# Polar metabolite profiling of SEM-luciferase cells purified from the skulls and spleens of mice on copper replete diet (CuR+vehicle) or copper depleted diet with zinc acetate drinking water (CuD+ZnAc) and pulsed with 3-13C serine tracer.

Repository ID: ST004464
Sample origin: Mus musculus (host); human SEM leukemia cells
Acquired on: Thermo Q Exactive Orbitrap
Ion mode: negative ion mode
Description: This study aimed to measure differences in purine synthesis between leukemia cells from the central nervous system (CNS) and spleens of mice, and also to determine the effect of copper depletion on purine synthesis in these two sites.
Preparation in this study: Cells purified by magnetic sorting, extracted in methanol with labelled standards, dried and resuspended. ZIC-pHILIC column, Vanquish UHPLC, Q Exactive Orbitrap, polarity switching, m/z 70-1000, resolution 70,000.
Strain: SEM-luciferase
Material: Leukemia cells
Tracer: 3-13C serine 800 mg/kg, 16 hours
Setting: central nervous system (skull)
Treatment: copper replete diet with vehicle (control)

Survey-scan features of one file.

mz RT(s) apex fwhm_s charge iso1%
865.511 101 4.0e5 8 1 60
353.217 101 3.6e5 23 - -
98.398 101 3.4e5 13 - -
909.554 101 3.3e5 9 1 46
808.518 101 3.2e5 8 - -
746.513 101 3.0e5 15 - -
784.521 101 2.9e5 6 - -
534.305 101 2.7e5 7 - -
474.364 101 2.4e5 10 - -
719.492 101 1.9e5 6 - -
945.361 101 1.6e5 5 - -
154.088 101 1.6e5 57 - -
766.547 102 1.8e6 65 1 50
473.284 102 8.7e5 34 1 35
857.526 102 8.0e5 13 1 48
352.324 102 3.2e5 61 - -
417.213 102 1.9e5 7 - -
350.308 102 1.8e5 56 - -
153.020 102 1.7e5 14 - -
654.306 103 1.7e6 13 1 30
750.552 103 1.4e6 63 1 70
722.518 103 9.9e5 40 - -
484.307 103 8.4e5 10 - -
626.274 103 4.5e5 13 - -
673.486 103 3.3e5 18 - -
381.246 103 2.9e5 13 - -
199.135 103 2.3e5 7 - -
337.206 103 2.2e5 8 - -
367.360 103 1.9e5 8 - -
98.509 103 1.9e5 6 - -
297.154 104 4.0e6 128 - -
265.149 104 2.5e6 14 1 14
309.281 104 2.4e6 13 1 27
627.503 104 1.1e6 16 1 46
337.313 104 9.3e5 13 1 30
764.529 104 9.2e5 37 - -
328.287 104 6.8e5 13 - -
421.228 104 5.7e5 34 - -
740.528 104 4.5e5 34 - -
307.265 104 3.5e5 14 - -
772.528 104 3.0e5 9 - -
367.231 104 2.9e5 15 - -
485.993 106 1.6e6 26 1 20
845.582 106 9.8e5 46 - -
742.544 106 8.5e5 13 - -
793.548 106 8.4e5 19 - -
327.234 106 7.1e5 10 - -
482.757 106 5.7e5 16 - -
423.228 106 4.2e5 22 - -
699.500 106 4.0e5 9 - -
804.581 106 3.9e5 15 - -
277.991 106 3.9e5 13 - -
481.248 106 3.7e5 10 - -
912.574 106 3.0e5 10 - -
762.514 106 2.8e5 21 - -
434.310 106 2.7e5 9 - -
173.119 106 2.1e5 23 - -
214.146 106 1.7e5 22 - -
364.988 107 4.0e6 21 - -
382.007 107 4.0e6 25 1 12
821.580 107 2.1e6 22 1 37
275.980 107 1.9e6 26 - -
260.993 107 1.0e6 25 - -
269.249 107 8.3e5 18 - -
369.981 107 8.0e5 9 - -
850.006 107 7.6e5 21 - -
268.984 107 6.0e5 8 - -
388.062 107 5.5e5 25 - -
282.281 107 3.9e5 13 - -
461.752 107 3.6e5 12 - -
94.113 107 2.7e5 16 - -
365.345 107 2.7e5 10 - -
155.993 108 3.0e6 26 - -
422.968 108 2.4e6 24 - -
248.081 108 2.0e6 21 2 26
241.218 108 1.3e6 22 - -
447.136 108 1.2e6 16 1 21
253.218 108 1.1e6 16 - -
455.973 108 9.8e5 28 - -
331.265 108 5.8e5 13 - -
828.580 108 4.3e5 31 - -
815.032 108 3.4e5 11 - -
378.807 108 3.3e5 11 - -
528.275 108 3.0e5 15 - -
214.001 108 2.9e5 14 - -
826.565 108 2.9e5 13 - -
326.271 108 2.8e5 8 - -
538.155 109 3.9e6 26 - -
265.029 109 3.1e6 25 1 15
251.096 109 2.0e6 14 1 10
391.026 109 1.9e6 23 1 29
848.608 109 1.7e6 60 1 43
868.578 109 1.6e6 61 - -
279.234 109 1.1e6 13 - -
271.229 109 9.9e5 23 - -
224.003 109 9.8e5 28 - -
279.161 109 9.3e5 8 - -
350.018 109 9.0e5 24 - -
303.234 109 6.3e5 11 - -
363.979 109 5.8e5 21 - -
94.754 109 5.3e5 21 - -
299.260 109 5.1e5 29 - -
193.160 109 4.7e5 10 - -
422.764 109 4.6e5 25 - -
329.250 109 4.4e5 10 - -
896.607 109 4.2e5 22 - -
536.506 109 3.9e5 28 - -
152.985 109 3.2e5 7 - -
627.363 109 3.1e5 8 - -
353.201 109 2.9e5 17 - -
717.184 109 2.8e5 8 - -
802.567 109 2.7e5 15 - -
339.328 109 2.5e5 14 - -
846.594 110 3.3e6 62 1 53
408.982 110 2.6e6 22 - -
842.563 110 2.5e6 55 1 56
870.594 110 2.5e6 69 1 57
844.578 110 1.9e6 36 - -
792.545 110 1.6e6 41 - -
269.213 110 1.2e6 36 1 25
365.990 110 8.5e5 23 - -
236.106 110 6.8e5 29 - -
213.187 110 6.6e5 23 - -
105.751 110 5.9e5 25 - -
81.046 110 5.6e5 48 - -
227.166 110 5.5e5 24 - -
183.013 110 5.1e5 109 - -
367.266 110 5.0e5 11 - -
284.260 110 4.9e5 17 - -
421.039 110 4.2e5 22 - -
305.019 110 4.2e5 21 - -
187.098 110 3.0e5 45 - -
270.253 110 2.7e5 10 - -
235.171 110 2.5e5 11 - -
167.018 110 2.4e5 38 - -
170.996 110 2.3e5 9 - -
763.567 111 2.3e6 16 1 39
818.561 111 2.2e6 59 1 55
506.980 111 2.1e6 25 1 23
276.988 111 2.0e6 25 - -
199.171 111 1.7e6 33 1 15
180.013 111 1.6e6 19 - -
259.985 111 9.6e5 26 - -
297.244 111 9.4e5 13 - -
269.140 111 9.1e5 25 - -
368.071 111 6.5e5 18 - -
168.967 111 6.0e5 23 - -
223.135 111 5.8e5 25 - -
312.292 111 5.7e5 23 - -
221.155 111 5.6e5 34 - -
209.155 111 5.4e5 10 - -
295.156 111 4.8e5 20 - -
237.078 111 4.5e5 45 - -
241.182 111 4.3e5 21 - -
723.522 111 4.1e5 42 - -
255.161 111 4.1e5 22 - -
156.996 111 3.3e5 16 - -
289.025 111 2.6e5 8 - -
849.006 112 2.4e6 19 - -
378.988 112 1.6e6 13 - -
798.255 112 1.2e6 17 1 51
869.581 112 9.5e5 33 - -
298.157 112 9.0e5 73 - -
185.969 112 8.5e5 30 - -
226.009 112 7.3e5 22 - -
185.155 112 6.6e5 25 - -
334.002 112 6.6e5 17 - -
426.989 112 6.2e5 26 - -
241.073 112 6.0e5 19 - -
325.168 112 5.9e5 25 - -
394.008 112 5.1e5 28 - -
314.952 112 4.6e5 26 - -
338.108 112 4.2e5 9 - -
291.161 112 3.7e5 21 - -
239.060 112 3.4e5 16 - -
749.194 112 3.1e5 11 - -
157.087 112 2.9e5 8 - -
229.182 112 2.8e5 9 - -
319.229 112 2.8e5 15 - -
220.148 112 2.6e5 13 - -
539.159 114 1.1e6 22 - -
244.009 114 9.2e5 28 - -
482.256 114 8.4e5 25 - -
277.182 114 8.0e5 23 - -
423.036 114 7.7e5 25 - -
249.150 114 6.8e5 21 - -
213.150 114 5.8e5 28 - -
290.991 114 5.4e5 19 - -
743.547 114 4.6e5 22 - -
243.197 114 4.4e5 26 - -
894.591 114 4.3e5 41 1 63
856.613 114 3.8e5 29 - -
410.003 114 3.2e5 18 - -
327.219 114 2.4e5 21 - -
456.941 115 9.2e5 21 - -
416.949 115 9.0e5 19 - -
350.985 115 8.3e5 13 - -
458.971 115 6.6e5 11 - -
738.512 115 5.2e5 34 - -
867.565 115 5.1e5 24 - -
195.140 115 4.8e5 20 - -
179.018 115 4.3e5 21 - -
351.005 115 3.8e5 28 - -
154.996 115 3.6e5 15 - -
308.991 115 3.5e5 19 - -
215.129 115 3.2e5 8 - -
227.998 115 2.9e5 6 - -
287.224 115 2.7e5 15 - -
313.176 115 2.6e5 56 - -
107.037 116 1.6e6 7 - -
226.007 116 7.7e5 26 - -
120.057 116 6.1e5 7 - -
352.982 116 5.6e5 21 - -
229.018 116 5.6e5 29 - -
313.239 116 4.7e5 29 - -
255.197 116 3.7e5 11 - -
349.032 116 3.5e5 8 - -
244.018 116 3.5e5 9 - -
336.013 116 3.4e5 13 - -
259.978 116 3.4e5 9 - -
639.902 116 3.3e5 10 - -
318.999 116 2.9e5 14 - -
376.253 116 2.8e5 11 - -
124.052 116 2.6e5 10 - -
615.027 116 2.3e5 11 - -
309.208 116 2.0e5 10 - -
420.035 117 1.4e6 25 - -
393.023 117 1.1e6 20 - -
575.997 117 8.8e5 7 - -
270.208 117 7.2e5 17 - -
366.983 117 6.7e5 16 - -
410.980 117 6.3e5 23 - -
409.986 117 6.1e5 17 - -
257.990 117 5.8e5 25 - -
765.534 117 5.7e5 22 - -
341.197 117 5.4e5 89 - -
382.999 117 5.2e5 24 - -
283.192 117 4.6e5 26 - -
354.103 117 3.5e5 21 - -
522.954 117 3.5e5 22 - -
471.071 117 2.0e5 7 - -
456.975 118 1.4e6 9 1 19
584.360 118 1.3e6 22 1 43
866.562 118 8.7e5 26 - -
349.979 118 8.0e5 15 - -
171.068 118 7.1e5 10 - -
148.052 118 6.5e5 9 - -
163.063 118 6.0e5 8 - -
425.376 118 5.9e5 22 - -
816.544 118 4.8e5 28 - -
297.172 118 4.8e5 23 - -
335.224 118 4.7e5 16 - -
332.975 118 3.8e5 15 - -
502.168 118 3.4e5 17 - -
321.210 118 3.4e5 29 - -
251.484 118 3.4e5 11 - -
311.224 118 3.3e5 28 - -
144.976 118 2.6e5 18 - -
262.065 118 2.5e5 10 - -
395.969 118 2.3e5 7 - -
247.171 118 2.2e5 14 - -
486.942 118 2.1e5 6 - -
171.140 119 2.5e6 23 1 10
269.132 119 1.3e6 36 - -
498.291 119 1.1e6 18 1 31
210.041 119 1.1e6 26 - -
448.309 119 1.0e6 11 1 32
212.003 119 9.6e5 34 - -
211.135 119 6.9e5 23 - -
515.682 119 6.9e5 17 - -
233.155 119 6.6e5 18 - -
201.114 119 6.4e5 33 - -
480.311 119 6.2e5 14 - -
582.344 119 4.5e5 24 - -
256.193 119 3.4e5 16 - -
591.946 119 3.1e5 7 - -
255.367 119 2.6e5 9 - -
437.269 119 2.4e5 6 - -
356.119 119 2.3e5 13 - -
223.029 119 2.2e5 10 - -
135.945 121 4.1e6 69 - -
167.005 121 1.5e6 76 - -
556.329 121 1.0e6 20 1 29
240.034 121 8.4e5 21 - -
253.145 121 5.8e5 23 - -
277.145 121 5.6e5 30 - -
177.093 121 5.4e5 18 - -
503.975 121 5.2e5 17 - -
264.159 121 4.4e5 14 - -
227.017 121 3.7e5 11 - -
270.172 121 3.4e5 17 - -
299.188 121 3.4e5 30 - -
376.974 121 3.3e5 8 - -
255.125 121 3.0e5 11 - -
258.008 122 2.8e6 20 - -
274.003 122 1.7e6 23 - -
239.130 122 1.0e6 28 - -
243.034 122 9.8e5 13 - -
289.981 122 8.0e5 25 - -
366.065 122 5.9e5 9 - -
413.066 122 5.8e5 10 - -
285.208 122 5.3e5 34 - -
201.150 122 4.7e5 17 - -
225.150 122 4.7e5 18 - -
215.166 122 4.5e5 17 - -
354.963 122 4.2e5 11 - -
352.324 122 4.1e5 16 - -
341.061 122 3.8e5 19 - -
161.010 122 3.7e5 123 - -
322.074 122 3.6e5 6 - -
410.998 122 3.3e5 11 - -
332.985 122 3.0e5 14 - -
267.161 122 2.8e5 22 - -
183.139 122 2.8e5 18 - -
263.166 122 2.4e5 6 - -
457.055 123 2.4e6 10 1 22
313.166 123 8.0e5 81 - -
199.135 123 5.3e5 24 - -
211.098 123 5.0e5 21 - -
501.667 123 4.9e5 16 - -
327.192 123 4.4e5 75 - -
892.576 123 4.2e5 60 - -
343.214 123 2.8e5 22 - -
240.161 123 2.7e5 9 - -
195.070 123 2.6e5 7 - -
129.031 123 2.6e5 6 - -
200.130 123 2.5e5 13 - -
235.135 123 2.5e5 9 - -
181.055 123 2.3e5 8 - -
219.176 124 1.0e6 23 - -
389.129 124 4.1e5 11 - -
516.183 124 3.8e5 8 - -
283.135 124 3.0e5 14 - -
94.982 124 2.5e5 10 - -
213.079 124 2.5e5 11 - -
646.248 125 3.8e6 15 1 35
254.698 125 2.4e6 20 3 34
322.619 125 2.0e6 13 2 44
212.013 125 1.6e6 13 - -
221.083 125 1.5e6 45 - -
237.125 125 6.1e5 39 - -
214.010 125 5.2e5 14 - -
487.650 125 4.8e5 13 - -
321.002 125 3.4e5 23 - -
359.173 125 3.4e5 10 - -
259.012 125 3.2e5 18 - -
213.114 125 3.0e5 15 - -
156.002 125 2.6e5 9 - -
409.238 125 2.5e5 13 - -
482.757 125 2.3e5 6 - -
393.982 126 9.5e5 8 - -
185.119 126 8.9e5 17 - -
235.122 126 4.4e5 45 - -
201.023 126 4.0e5 8 - -
293.141 126 3.6e5 87 - -
257.140 126 3.5e5 7 - -
227.129 126 3.4e5 20 - -
155.108 126 2.6e5 25 - -
315.183 126 2.3e5 7 - -
165.041 127 8.4e5 18 - -
170.986 127 7.7e5 9 - -
344.037 127 7.4e5 21 - -
187.134 127 5.8e5 23 - -
214.019 127 4.4e5 6 - -
443.039 127 4.3e5 8 - -
199.994 127 4.3e5 7 - -
167.039 127 4.3e5 10 - -
214.182 127 3.5e5 7 - -
514.674 127 3.2e5 17 - -
215.130 127 3.0e5 7 - -
140.979 127 2.7e5 15 - -
273.135 127 2.6e5 9 - -
215.003 127 2.4e5 7 - -
257.240 127 2.3e5 7 - -
295.899 129 1.3e6 8 - -
197.997 129 1.2e6 9 - -
229.164 129 5.8e5 11 - -
346.052 129 5.3e5 11 - -
297.896 129 4.9e5 6 - -
257.177 129 4.8e5 20 - -
114.936 129 3.7e5 55 - -
311.152 129 2.6e5 7 - -
353.217 129 2.6e5 6 - -
289.933 129 2.0e5 7 - -
400.122 130 9.1e5 9 2 44
438.993 130 8.1e5 20 - -
163.077 130 7.9e5 33 - -
241.145 130 6.8e5 14 - -
123.015 130 5.6e5 69 - -
258.172 130 4.7e5 20 - -
375.183 130 4.3e5 18 - -
241.085 130 4.0e5 16 - -
243.124 130 2.7e5 10 - -
138.942 130 2.6e5 23 - -
120.999 131 4.2e6 3 - -
171.103 131 2.4e6 14 1 12
214.145 131 2.3e6 7 - -
226.182 131 1.9e6 22 1 20
172.098 131 8.5e5 8 - -
183.103 131 8.0e5 13 - -
